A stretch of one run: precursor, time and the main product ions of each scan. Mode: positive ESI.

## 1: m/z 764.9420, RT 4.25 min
{[462.264,100] [480.274,43] [498.284,25] [463.267,24] [337.249,18] [184.074,14] [481.282,9] [516.300,9] [499.291,8] [464.275,7] [482.280,5] [338.252,4]}

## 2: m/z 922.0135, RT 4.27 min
{[922.015,100] [462.265,33] [480.275,12] [463.268,10] [481.279,6] [337.248,5] [498.285,5] [790.004,4] [184.073,3] [482.280,2] [499.286,2] [464.268,2] [319.230,2] [388.286,2] [406.289,2] [338.247,2] [677.993,2] [516.306,2]}

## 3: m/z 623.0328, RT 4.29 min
{[540.006,100] [623.033,88] [477.990,38] [558.017,34] [393.970,24] [475.994,21] [455.986,21] [413.977,17] [415.973,15] [331.953,12] [541.005,10] [351.957,9] [457.987,6] [289.941,6] [353.954,5] [478.992,5] [290.928,5] [269.937,5]}

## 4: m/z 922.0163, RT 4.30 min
{[922.018,100] [462.265,20] [480.276,9] [463.271,6] [406.288,5] [337.252,4] [498.291,3] [184.066,3] [789.988,2] [677.963,2] [464.262,2] [481.255,2] [338.254,2] [407.292,2] [353.236,2] [388.289,2] [406.242,1] [516.298,1]}

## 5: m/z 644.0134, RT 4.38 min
{[554.244,100] [555.252,34] [184.070,30] [556.245,16] [572.253,8] [184.045,8] [462.274,7] [337.246,5] [536.238,5] [560.256,5] [185.073,5] [133.086,5] [644.005,5] [573.245,4] [553.213,4]}

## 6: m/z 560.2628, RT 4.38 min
{[560.263,100] [253.192,27] [524.246,17] [337.254,17] [506.291,15] [184.070,14] [321.257,13] [126.023,13] [554.248,12] [488.285,12] [558.247,11] [525.248,9] [250.077,8] [557.266,7] [507.282,7] [363.268,7] [242.001,7] [555.257,6]}

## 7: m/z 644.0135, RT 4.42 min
{[554.244,100] [184.072,51] [555.248,25] [573.250,12] [572.273,11] [572.239,11] [556.248,10] [644.010,10] [337.227,9] [184.027,7] [277.216,6] [387.193,6] [534.200,6] [209.142,6] [536.231,6] [335.233,5] [536.195,5] [628.276,5]}

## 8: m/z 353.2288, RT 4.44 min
{[353.229,100] [184.073,14] [276.197,10] [212.162,9] [215.143,9] [220.143,8] [145.104,8] [213.165,7] [195.092,7] [107.059,7] [150.999,7] [147.106,7] [199.155,6] [185.069,6] [264.094,6] [198.159,5] [294.107,5] [135.063,5]}

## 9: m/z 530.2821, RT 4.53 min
{[337.250,100] [397.306,91] [379.293,60] [462.260,58] [213.161,54] [319.244,42] [477.267,38] [227.140,37] [126.020,36] [253.197,34] [199.151,32] [184.075,31] [476.253,31] [145.099,31] [415.315,28] [227.173,27] [185.133,24] [121.099,23]}

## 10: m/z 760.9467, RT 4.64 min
{[184.073,100] [464.281,58] [522.286,31] [465.288,19] [504.272,12] [486.263,11] [523.289,9] [482.291,8] [758.572,8] [185.077,6] [466.283,5] [462.262,5] [487.268,4]}

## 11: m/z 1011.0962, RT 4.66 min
{[464.281,100] [522.286,73] [482.292,41] [465.282,28] [523.289,22] [462.267,18] [498.289,18] [480.272,15] [500.299,13] [483.295,11] [516.296,9] [504.277,8] [999.603,7] [466.283,7] [524.293,7] [501.309,5] [484.291,4] [1000.613,4]}

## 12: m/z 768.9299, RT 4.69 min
{[464.282,100] [465.286,37] [522.285,32] [184.074,21] [504.271,19] [482.292,10] [486.266,9] [466.282,9] [523.294,8] [339.269,7] [502.233,6] [462.267,6] [208.066,5] [503.231,5] [505.276,5] [538.282,4] [487.270,4]}

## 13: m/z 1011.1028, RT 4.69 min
{[464.283,100] [522.286,66] [482.290,41] [465.290,30] [480.276,28] [498.290,27] [462.269,25] [523.288,20] [500.303,18] [483.292,16] [516.300,15] [999.609,11] [466.280,9] [501.312,9] [482.225,7] [524.288,6] [1000.595,6] [504.279,5]}

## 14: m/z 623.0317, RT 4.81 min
{[623.033,100] [540.007,100] [558.018,41] [477.988,39] [393.972,26] [455.987,24] [475.994,21] [413.975,13] [541.012,12] [331.956,12] [415.973,11] [289.940,8] [351.959,8] [184.071,6] [287.946,6] [353.958,5] [395.974,5] [559.025,5]}

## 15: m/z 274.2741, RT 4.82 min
{[274.271,100] [256.261,19] [106.079,11] [195.143,10] [257.258,9] [102.091,8] [184.077,8] [257.073,7] [104.111,7] [149.988,6] [107.098,6] [256.207,6] [95.086,5] [113.067,5] [143.087,5] [111.076,5] [119.089,4]}

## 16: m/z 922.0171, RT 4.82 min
{[922.018,100] [184.073,23] [337.261,3] [502.316,3] [789.982,3] [464.280,2] [462.277,2] [463.292,2] [554.237,2] [578.289,2] [480.270,2] [600.291,2] [502.257,2] [342.875,2] [243.223,2] [594.272,2] [298.224,1] [354.247,1]}

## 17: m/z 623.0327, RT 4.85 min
{[623.031,100] [540.006,99] [477.989,40] [558.017,36] [393.972,23] [475.993,20] [455.986,17] [415.970,16] [413.975,15] [541.008,14] [331.951,11] [351.957,9] [457.984,8] [289.943,7] [287.948,6] [559.022,6] [184.075,6] [290.927,5]}

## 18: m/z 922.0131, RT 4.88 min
{[922.016,100] [184.075,27] [462.262,4] [789.991,3] [544.297,3] [504.337,3] [602.304,3] [460.263,2] [538.254,2] [305.158,2] [386.289,2] [520.243,2] [433.944,2] [677.966,2] [388.136,2] [504.301,2] [545.267,2] [597.299,2]}

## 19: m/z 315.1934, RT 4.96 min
{[187.111,100] [218.192,42] [199.113,23] [188.115,23] [145.067,20] [157.067,15] [171.082,13] [213.123,12] [173.099,10] [147.078,9] [159.121,9] [209.128,9] [147.119,8] [269.196,8] [185.124,7] [107.086,6] [227.147,6] [129.068,6]}

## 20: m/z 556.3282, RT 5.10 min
{[184.073,100] [554.247,20] [375.247,13] [501.255,12] [185.075,9] [321.267,8] [104.108,8] [146.983,8] [142.939,7] [502.306,7] [126.023,6] [373.231,6] [497.221,6] [457.330,5] [377.273,4] [536.234,4] [159.116,4] [125.003,4]}

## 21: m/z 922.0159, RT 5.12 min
{[922.015,100] [184.073,23] [472.308,5] [789.996,3] [471.306,3] [473.306,3] [571.260,3] [462.251,3] [520.341,3] [520.269,2] [209.127,2] [337.246,2] [538.242,2] [538.295,2] [463.259,2] [417.334,2] [502.262,2] [250.096,2]}

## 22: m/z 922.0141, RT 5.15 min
{[922.020,100] [184.071,33] [462.256,4] [473.319,3] [554.237,3] [463.251,3] [471.294,3] [104.101,3] [560.275,2] [667.166,2] [185.073,2] [560.379,2] [130.049,2] [793.004,2] [904.523,2] [146.985,2] [534.232,2] [560.339,2]}

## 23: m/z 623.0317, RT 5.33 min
{[623.034,100] [540.005,98] [477.989,42] [558.017,30] [393.968,26] [455.987,24] [475.996,23] [184.073,19] [413.973,19] [331.949,14] [415.971,13] [541.010,12] [351.959,10] [329.955,7] [457.986,6] [333.940,6] [478.991,6] [353.954,5]}

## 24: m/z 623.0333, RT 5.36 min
{[540.006,100] [623.033,95] [477.992,39] [558.017,31] [475.994,28] [393.970,20] [455.984,19] [184.072,16] [413.979,15] [415.971,15] [331.955,14] [541.008,11] [351.957,9] [289.944,7] [457.981,6] [395.966,6] [329.952,5] [478.991,5]}

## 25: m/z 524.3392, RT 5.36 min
{[184.072,100] [201.164,22] [215.177,15] [161.129,11] [504.303,9] [506.330,8] [147.114,8] [379.304,7] [187.148,7] [159.112,7] [126.021,7] [173.132,7] [148.002,7] [185.139,6] [351.297,6] [255.212,6] [185.079,6] [189.169,6]}

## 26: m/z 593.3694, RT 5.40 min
{[399.325,100] [417.335,96] [381.315,55] [184.073,50] [418.338,39] [177.128,35] [400.330,30] [141.018,26] [382.312,17] [553.252,15] [571.261,14] [159.119,13] [133.103,10] [215.138,10] [269.188,10] [173.100,10] [223.203,9] [97.061,9]}

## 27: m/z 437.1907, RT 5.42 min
{[437.192,100] [184.071,26] [119.087,3] [136.093,2] [325.163,2] [209.134,2] [213.174,2] [240.093,2] [303.119,2] [170.014,2] [225.152,2] [133.116,2] [98.990,2] [137.042,2] [205.106,2] [124.989,2] [224.153,2] [251.158,2]}

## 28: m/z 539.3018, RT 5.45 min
{[459.343,100] [184.072,36] [460.347,26] [441.334,19] [104.107,6] [442.334,5] [461.346,5]}

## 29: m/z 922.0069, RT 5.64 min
{[922.015,100] [184.072,56] [504.294,22] [104.111,7] [783.564,7] [920.502,7] [482.328,6] [496.348,6] [920.424,5] [516.316,5] [782.572,5] [185.076,4] [494.320,4] [445.229,4] [918.489,4] [903.404,4] [505.293,4] [918.539,4]}

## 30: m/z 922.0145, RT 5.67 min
{[184.073,100] [922.015,53] [542.327,9] [483.248,8] [185.070,6] [104.105,6] [462.265,6] [782.556,6] [146.979,5]}

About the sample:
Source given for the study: animalia
Acquired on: maXis
Preparation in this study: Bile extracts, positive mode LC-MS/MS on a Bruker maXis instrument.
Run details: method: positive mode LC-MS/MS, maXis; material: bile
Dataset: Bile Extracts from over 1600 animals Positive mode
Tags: Bile Acids, Animals, Bile Salts
Accession: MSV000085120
